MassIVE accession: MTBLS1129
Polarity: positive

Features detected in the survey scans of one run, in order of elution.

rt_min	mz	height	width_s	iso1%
6.53	305.662	1.1e4	3	31
6.53	300.992	9.4e3	4	19
6.53	156.040	5.7e3	2	18
6.53	428.334	5.2e3	6	-
6.54	414.357	2.1e4	3	25
6.54	274.656	1.7e4	6	30
6.54	359.293	8.0e3	3	-
6.55	406.275	2.0e4	3	19
6.55	490.289	5.1e3	5	-
6.55	524.363	2.5e4	1	-
6.55	383.406	1.2e4	2	-
6.55	399.177	1.0e4	3	20
6.55	281.662	6.5e3	4	26
6.55	259.153	5.1e3	3	-
6.56	411.094	2.2e4	3	32
6.56	142.977	1.8e4	31	-
6.56	621.298	8.0e3	6	30
6.56	355.068	6.3e3	3	34
6.56	301.139	5.3e3	5	-
6.56	581.307	1.2e4	4	30
6.56	371.102	6.6e3	3	38
6.56	563.297	4.8e3	6	-
6.57	81.520	2.3e4	32	-
6.57	637.266	9.7e3	6	28
6.57	319.138	6.4e3	6	-
6.57	239.969	4.9e3	4	-
6.57	167.012	9.6e3	31	-
6.57	283.261	8.9e3	3	-
6.57	289.658	8.6e3	6	-
6.57	255.944	7.1e3	9	-
6.58	452.373	2.5e4	3	28
6.58	338.317	6.1e3	3	-
6.59	326.378	4.8e3	3	25
6.59	512.306	7.0e3	3	61
6.60	427.307	5.8e3	3	-
6.61	252.640	7.8e3	3	-
6.61	461.228	5.4e3	4	-
6.62	507.331	1.9e4	3	-
6.62	501.227	6.0e3	3	-
6.62	406.268	6.0e3	6	-
6.62	365.303	4.7e3	2	-
6.62	464.703	3.0e4	3	10
6.62	483.288	1.4e4	3	58
6.62	464.818	1.2e4	3	-
6.62	440.409	9.8e3	3	30
6.62	520.235	6.4e3	4	44
6.62	310.311	6.2e3	4	24
6.63	292.300	1.7e4	4	21
6.63	482.233	1.4e4	4	-
6.63	243.647	1.3e4	3	26
6.63	443.247	1.1e4	4	-
6.63	565.255	8.5e3	4	21
6.63	270.609	8.4e3	4	-
6.63	441.209	7.4e3	3	25
6.63	530.359	3.2e4	3	23
6.63	273.667	2.2e4	3	30
6.63	528.337	8.0e3	3	-
6.63	808.581	5.7e3	7	-
6.63	446.302	5.1e3	4	-
6.63	244.146	4.8e3	4	-
6.64	525.310	9.6e3	3	44
6.64	272.656	8.8e3	3	-
6.64	780.512	6.9e3	3	-
6.64	548.610	1.1e4	2	-
6.64	632.323	9.6e3	3	31
6.64	285.674	6.6e3	3	25
6.64	586.325	5.9e3	3	-
6.64	485.281	5.3e3	2	51
6.65	450.295	2.7e4	3	19
6.65	490.290	2.6e4	3	21
6.65	253.633	2.5e4	3	24
6.65	468.531	1.2e4	2	-
6.65	463.213	1.1e4	3	-
6.65	504.256	4.6e3	2	-
6.66	262.637	5.2e3	3	-
6.66	309.279	1.5e4	3	-
6.67	736.482	9.2e3	4	37
6.67	239.966	5.5e3	29	-
6.67	473.264	4.6e3	3	-
6.68	510.585	3.1e4	2	-
6.68	594.307	1.6e4	3	-
6.68	283.657	1.1e4	3	-
6.68	255.942	7.1e3	2	-
6.68	156.040	5.8e3	26	-
6.68	492.343	5.0e3	3	-
6.68	611.296	4.8e3	3	-
6.68	61.008	7.6e3	32	-
6.68	316.630	6.6e3	3	-
6.69	184.002	8.1e3	21	-
6.70	692.457	9.2e3	4	36
6.70	345.195	4.9e3	3	-
6.70	350.327	3.3e4	3	20
6.70	349.295	3.1e4	3	-
6.70	506.327	2.8e4	3	28
6.70	343.223	1.0e4	3	22
6.70	394.352	7.4e3	3	-
6.70	150.101	5.1e3	4	-
6.71	151.096	1.2e4	3	-
6.71	389.221	6.0e3	3	-
6.72	270.609	5.5e3	6	-
6.72	252.640	5.0e3	3	-
6.72	482.234	7.8e3	4	-
6.72	520.236	5.0e3	3	39
6.72	483.289	4.9e3	3	69
6.73	502.263	3.0e4	4	-
6.73	228.233	1.7e4	3	-
6.73	245.635	1.2e4	5	25
6.73	464.703	8.3e3	3	-
6.73	678.478	6.8e3	4	32
6.73	273.663	6.6e3	6	33
6.73	447.217	4.9e3	5	-
6.74	474.295	1.1e4	5	29
6.74	648.431	8.9e3	4	30
6.74	229.139	4.6e3	5	-
6.74	453.318	2.9e4	5	20
6.74	255.942	6.4e3	3	-
6.75	426.356	9.0e3	4	-
6.75	634.452	8.6e3	4	32
6.75	490.262	5.4e3	3	27
6.76	128.019	5.5e3	31	-
6.77	590.428	1.1e4	4	32
6.77	494.324	4.3e4	4	21
6.77	110.008	1.2e4	30	-
6.77	604.406	7.6e3	5	33
6.77	516.307	5.4e3	3	-
6.78	143.996	1.1e4	31	-
6.79	546.399	8.7e3	5	29
6.80	394.271	1.5e4	3	22
6.80	287.662	1.4e4	4	-
6.80	558.352	1.2e4	3	-
6.80	512.308	9.1e3	3	24
6.80	255.945	6.7e3	9	-
6.80	264.644	6.2e3	3	-
6.80	485.234	6.0e3	3	-
6.80	534.391	5.9e3	4	24
6.80	560.380	5.9e3	4	32
6.80	372.282	5.5e3	3	20
6.80	427.305	4.8e3	14	-
6.80	134.117	4.8e3	31	-
6.80	272.933	4.8e3	19	-
6.81	450.287	5.5e3	2	-
6.81	339.219	1.3e4	3	15
6.81	380.248	1.3e4	3	20
6.81	533.387	9.5e3	19	-
6.81	357.231	6.1e3	3	20
6.81	346.260	5.8e3	3	30
6.81	787.601	5.0e3	22	-
6.81	247.241	4.9e3	3	-
6.81	364.267	4.7e3	4	39
6.82	265.253	1.7e4	4	20
6.82	463.301	5.2e3	4	-
6.82	364.271	4.7e3	3	39
6.82	321.210	4.6e3	3	-
6.83	472.399	1.2e4	3	30
6.83	375.250	6.4e3	5	21
6.83	419.276	5.6e3	5	29
6.84	516.352	4.8e3	3	-
6.84	360.361	1.1e4	3	28
6.84	313.273	7.8e3	7	22
6.84	507.268	5.9e3	5	-
6.85	158.027	2.5e4	34	-
6.85	447.217	1.0e4	3	23
6.85	474.294	3.1e4	3	21
6.85	245.635	2.3e4	3	22
6.85	452.530	1.6e4	2	-
6.85	574.387	1.1e4	3	33
6.85	280.300	6.1e3	3	-
6.85	523.235	5.2e3	7	-
6.86	391.281	8.3e3	3	26
6.86	346.270	6.9e3	3	-
6.86	428.749	3.5e4	2	26
6.86	428.851	1.4e4	2	-
6.86	496.373	1.0e4	3	25
6.86	429.860	8.4e3	2	-
6.86	324.290	8.3e3	3	23
6.86	722.518	4.6e3	3	44
6.87	466.329	4.9e3	4	-
6.88	480.308	1.3e4	3	18
6.88	229.139	4.7e3	6	-
6.88	520.272	2.9e4	3	21
6.88	477.230	2.0e4	3	20
6.88	482.549	1.6e4	2	-
6.88	566.275	6.9e3	3	-
6.88	518.254	5.5e3	3	-
6.88	538.243	5.0e3	3	34
6.88	501.298	4.8e3	2	60
6.88	310.309	4.5e3	3	-
6.90	562.326	8.7e3	3	34
6.90	476.368	6.6e3	2	-
6.90	631.325	4.9e3	3	32
6.91	490.330	2.5e4	4	22
6.91	524.606	2.4e4	3	-
6.91	608.322	1.7e4	3	32
6.91	184.073	1.2e4	3	-
6.91	323.639	6.8e3	4	36
6.91	506.359	6.2e3	4	-
6.91	240.099	5.6e3	2	-
6.91	290.669	5.5e3	4	31
6.91	282.676	4.8e3	3	-
6.91	255.942	5.5e3	4	-
